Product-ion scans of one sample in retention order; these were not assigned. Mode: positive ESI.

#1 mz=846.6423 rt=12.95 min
50-100%: 846.6435
4-15%: 201.0518 248.1569 259.1323 280.1134 281.1182 330.1864 334.2133 340.2240 433.2756 449.2896 494.3032 665.5421 800.7209 803.5629 822.3757
0-4%: 546.3887 820.4634

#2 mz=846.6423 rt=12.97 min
50-100%: 846.6382
4-15%: 291.2101 396.2472 520.3332 567.3798 573.4808 599.4993 607.4902 624.4723
0-4%: 281.1942 449.4754 459.2230 558.4370 689.4870 817.5056

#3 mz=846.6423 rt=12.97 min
50-100%: 846.6422
15-50%: 184.0725 218.0522 745.5087
4-15%: 97.0659 185.1019 269.1866 311.2927 343.2037 435.2754 438.2792 438.4052 452.2425 481.2706 486.2843 493.3837 589.4775 724.4041

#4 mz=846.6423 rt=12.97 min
50-100%: 79.0531 158.9623 181.0454 184.0748 846.6418
15-50%: 83.0864 91.0519 153.0774 164.0690 186.0748 196.1175 223.0881 287.1403 319.1532 418.3621 419.3658 463.3437 758.6138

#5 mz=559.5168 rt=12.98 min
50-100%: 559.5090
15-50%: 301.1448
4-15%: 300.1935

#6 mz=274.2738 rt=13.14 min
50-100%: 274.2757
15-50%: 57.0683 85.1016 212.2389

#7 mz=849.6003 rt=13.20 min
50-100%: 849.5987
15-50%: 235.2437 341.0197 443.2899 445.2776 448.3201 550.2676 761.5291 768.5276 782.5605 790.6298 793.5774 834.6092
4-15%: 334.2214 712.4910 723.4878 775.5606 834.6683

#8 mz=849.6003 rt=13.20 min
50-100%: 69.0336 71.0840 125.0982 334.2028 560.3569 627.4011
15-50%: 119.0828 122.1034 164.9228 224.1957 283.2605 287.1932 325.1403 333.2285 445.2715 594.2805 638.4796 831.5767

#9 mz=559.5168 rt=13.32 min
50-100%: 99.1176 261.1626 559.5112
15-50%: 227.1762 257.1577 278.2839 292.3015 424.1314
4-15%: 187.1497

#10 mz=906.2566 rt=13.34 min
50-100%: 429.0883
15-50%: 73.0508 137.0954 203.1409 295.0999 355.0682 356.0703 430.0908 431.0824 474.3589 577.4323 629.2247 771.7819
4-15%: 221.0834 281.0544 400.9829 562.3802 906.2511

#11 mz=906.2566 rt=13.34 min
50-100%: 221.0849 281.0505 355.0683
15-50%: 71.0492 73.0473 135.1149 143.0817 169.1962 207.0334 208.0281 217.1581 241.1928 267.9986 295.1010 341.0158 429.0873 430.0890 509.3092

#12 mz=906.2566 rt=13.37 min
50-100%: 429.0879
15-50%: 95.0473 221.0828 223.0887 281.0478 283.0492 326.9706 341.0206 355.0701 415.0355 430.0820 431.0850 503.1148 629.2303 779.6080 816.5555 860.6205
4-15%: 282.0456

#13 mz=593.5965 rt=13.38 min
50-100%: 309.3318 310.3106 327.3383 328.3449 522.4747 593.5894
15-50%: 135.1163 181.1235 193.1972 265.2617
4-15%: 550.4089

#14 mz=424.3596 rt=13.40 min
50-100%: 57.0696 105.0724 200.1410
15-50%: 69.0683 95.0817 176.1448
4-15%: 70.0713 142.0783 144.0936 203.8057
0-4%: 91.0580

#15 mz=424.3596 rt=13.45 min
50-100%: 95.0847 107.0844
15-50%: 87.0442
0-4%: 95.1074

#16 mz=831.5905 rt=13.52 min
50-100%: 831.5903
15-50%: 95.0843 222.0827 307.2046 787.5204
4-15%: 109.0990 155.1061 274.1874 313.1039 342.2400 491.3250 503.3593 671.6340 690.4272 726.5660 733.7587
0-4%: 691.4813 742.5485

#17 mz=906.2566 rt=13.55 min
50-100%: 355.0711 429.0866 430.0862
15-50%: 119.0854 147.0641 221.0845 295.0982 326.9603 356.0720 357.0637 431.0851 504.1068 593.2634 906.2546
4-15%: 209.0126 281.0483 358.0617 503.4072

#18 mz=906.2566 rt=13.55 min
50-100%: 73.0464 147.0646 282.0537 341.0164 355.0714 429.0858
15-50%: 159.1149 221.0868 267.9969 281.0543 283.0506 331.1850 342.0179 344.0083 356.0712 357.0640 417.0393 430.0927

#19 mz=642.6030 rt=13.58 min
50-100%: 74.0598 230.2453 606.5815 624.5943 642.6067
15-50%: 93.0714 159.1165 250.2518 265.1625 269.2706 281.2469 282.2823 293.1900 325.3034 358.2724 367.1982 389.2403 625.5978

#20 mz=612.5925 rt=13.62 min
50-100%: 60.0460 594.5739 612.5848
15-50%: 89.0593 95.0841 177.1146 268.2646 415.2499 416.2530 595.5859 596.5859
4-15%: 265.2675 576.5605 595.2141 598.4714
0-4%: 594.7960

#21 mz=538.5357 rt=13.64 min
50-100%: 89.0597 133.0876 327.2009
15-50%: 111.0790 163.1124 219.1245 328.2044
4-15%: 142.9370 317.3179 445.3299

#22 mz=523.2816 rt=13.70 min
50-100%: 142.9380
4-15%: 89.0582 327.1928

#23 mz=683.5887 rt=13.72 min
50-100%: 455.2608 683.5974
4-15%: 249.2401 301.8983

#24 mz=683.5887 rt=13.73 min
50-100%: 71.0859 115.0846 130.1572 137.1310 459.3855 472.3140 683.5792
15-50%: 237.1639 332.2658 401.3188
4-15%: 348.3096 355.0660

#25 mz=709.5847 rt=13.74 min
50-100%: 709.5824
15-50%: 317.2436 641.5076 693.5582 695.4313
4-15%: 427.3220 691.6693

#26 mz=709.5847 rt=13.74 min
50-100%: 427.3285 709.5774
15-50%: 58.0727 147.1183 269.2267 279.2800
4-15%: 442.3649

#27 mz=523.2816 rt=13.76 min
50-100%: 142.9372 327.2006 442.8019
15-50%: 59.0483 133.0845 271.2657 329.2389 508.3709
4-15%: 285.1825 441.8027

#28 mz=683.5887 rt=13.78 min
50-100%: 683.5854
15-50%: 191.1425
4-15%: 342.2850 401.3161 423.3549 427.3076
0-4%: 135.1145

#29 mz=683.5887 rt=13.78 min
50-100%: 683.5863
15-50%: 182.1535 329.2450 401.3107
4-15%: 81.0684 427.3754 648.5896

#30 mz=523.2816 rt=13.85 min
50-100%: 142.9379
15-50%: 327.1953
4-15%: 57.0706 89.0610 181.1213 201.1661 265.1608

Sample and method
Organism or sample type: Tunicata
Instrument: 6545 Q-TOF LC/MS
Preparation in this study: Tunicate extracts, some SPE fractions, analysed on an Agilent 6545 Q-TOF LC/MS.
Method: Agilent 6545 Q-TOF LC/MS
Material: tunicate
Project: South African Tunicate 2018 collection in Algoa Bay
